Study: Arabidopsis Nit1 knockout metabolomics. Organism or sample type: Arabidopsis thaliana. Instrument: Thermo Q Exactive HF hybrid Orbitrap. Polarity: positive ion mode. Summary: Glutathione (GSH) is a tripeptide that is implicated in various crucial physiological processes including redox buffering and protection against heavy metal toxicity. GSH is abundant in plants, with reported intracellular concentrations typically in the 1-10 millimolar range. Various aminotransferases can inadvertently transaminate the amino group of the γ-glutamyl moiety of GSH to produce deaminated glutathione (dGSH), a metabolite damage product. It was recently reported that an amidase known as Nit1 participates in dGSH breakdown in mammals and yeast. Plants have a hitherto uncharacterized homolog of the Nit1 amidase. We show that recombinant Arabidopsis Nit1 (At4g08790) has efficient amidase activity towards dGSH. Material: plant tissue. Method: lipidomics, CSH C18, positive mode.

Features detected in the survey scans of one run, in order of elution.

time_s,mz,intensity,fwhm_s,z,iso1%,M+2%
751,167.0341,1.5e6,19,-,-,-
751,218.0847,3.2e5,8,-,-,-
752,159.0113,1.7e6,21,1,6,-
752,492.4053,1.3e6,33,-,-,-
753,281.1654,2.5e6,56,-,-,-
753,265.1440,6.4e5,19,-,-,-
753,371.2409,4.4e5,25,-,-,-
753,130.0501,4.0e5,16,-,-,-
753,192.0738,4.0e5,7,-,-,-
753,254.8241,3.2e5,14,-,-,-
753,214.0803,1.8e6,43,-,-,-
753,149.0181,7.3e5,4,-,-,-
753,342.1920,3.3e5,20,-,-,-
753,359.1000,3.2e5,12,-,-,-
754,130.1615,7.3e5,4,-,-,-
754,256.8210,3.9e5,18,-,-,-
755,369.3520,3.2e5,3,-,-,-
755,130.1649,3.8e5,14,-,-,-
756,214.0743,8.3e5,65,-,-,-
756,214.1090,5.5e5,15,-,-,-
756,149.0304,4.6e5,3,-,-,-
756,237.0757,3.6e5,10,-,-,-
756,279.1362,3.5e5,37,-,-,-
756,214.1486,3.7e5,15,-,-,-
757,214.1056,6.5e5,18,-,-,-
757,132.1385,9.6e5,39,-,-,-
758,214.0707,4.1e5,12,-,-,-
758,256.1365,3.2e5,6,-,-,-
758,214.0342,4.1e5,16,-,-,-
758,135.0839,4.0e5,2,-,-,-
758,130.1534,3.4e5,6,-,-,-
759,435.3223,5.4e5,19,-,-,-
759,277.9109,4.9e5,18,-,-,-
760,214.1449,3.5e5,6,-,-,-
761,579.2936,4.1e5,5,1,41,-
761,206.8941,4.0e5,3,-,-,-
761,236.0721,3.0e6,23,-,-,-
761,156.1134,2.0e6,14,1,9,-
761,342.8694,4.7e5,2,-,-,-
761,208.8914,3.7e5,3,-,-,-
762,247.1669,3.0e6,3,1,11,-
762,216.9229,2.6e6,3,-,-,-
762,352.8979,1.1e6,2,-,-,-
762,420.8854,1.0e6,2,-,-,-
762,218.9201,9.6e5,3,-,-,-
762,129.1024,8.9e5,13,-,-,-
762,488.8733,7.6e5,2,-,-,-
762,178.0953,5.3e5,3,-,-,-
762,429.2409,5.0e5,2,-,-,-
762,284.9107,4.8e5,3,-,-,-
762,546.8318,3.7e5,2,-,-,-
762,410.8569,3.3e5,3,-,-,-
762,354.8953,3.3e5,2,-,-,-
762,478.8442,3.2e5,2,-,-,-
762,362.9269,2.1e6,2,-,-,-
762,317.1154,2.1e6,3,1,16,-
762,430.9144,2.0e6,2,-,-,-
762,498.9017,1.3e6,2,-,-,-
762,294.9394,1.1e6,2,-,-,-
762,158.9643,9.0e5,3,-,-,-
762,252.0460,6.3e5,9,1,7,-
762,556.8609,6.0e5,2,-,-,-
762,624.8477,4.7e5,2,-,-,-
762,124.0872,4.1e5,7,-,-,-
762,242.9261,3.5e5,2,-,-,-
763,258.0980,1.7e6,4,1,6,11
763,200.0740,1.1e6,6,1,11,-
763,488.9564,3.8e5,2,-,-,-
763,300.1451,3.4e6,3,-,-,-
763,242.1210,2.3e6,3,1,10,-
763,187.0578,1.6e6,3,1,15,-
763,198.9569,1.3e6,3,-,-,-
763,284.9939,1.1e6,2,-,-,-
763,129.1389,5.5e5,2,-,-,-
763,420.9689,5.3e5,3,-,-,-
763,160.1810,3.2e5,2,-,-,-
764,164.9208,9.3e5,11,-,-,-
764,264.9286,7.6e5,3,-,-,-
764,188.9281,4.1e5,2,-,-,-
764,258.1502,5.8e5,8,-,-,-
764,332.9161,3.5e5,3,-,-,-
765,362.9269,1.1e6,5,1,5,-
765,430.9144,9.8e5,4,-,-,-
765,352.8980,5.6e5,4,-,-,-
765,488.8731,3.5e5,4,-,-,-
765,498.9017,3.2e5,3,-,-,-
766,178.0953,3.4e5,7,-,-,-
767,356.9100,4.1e5,12,-,-,-
768,141.0006,3.4e6,7,-,-,-
769,214.1090,3.2e5,3,-,-,-
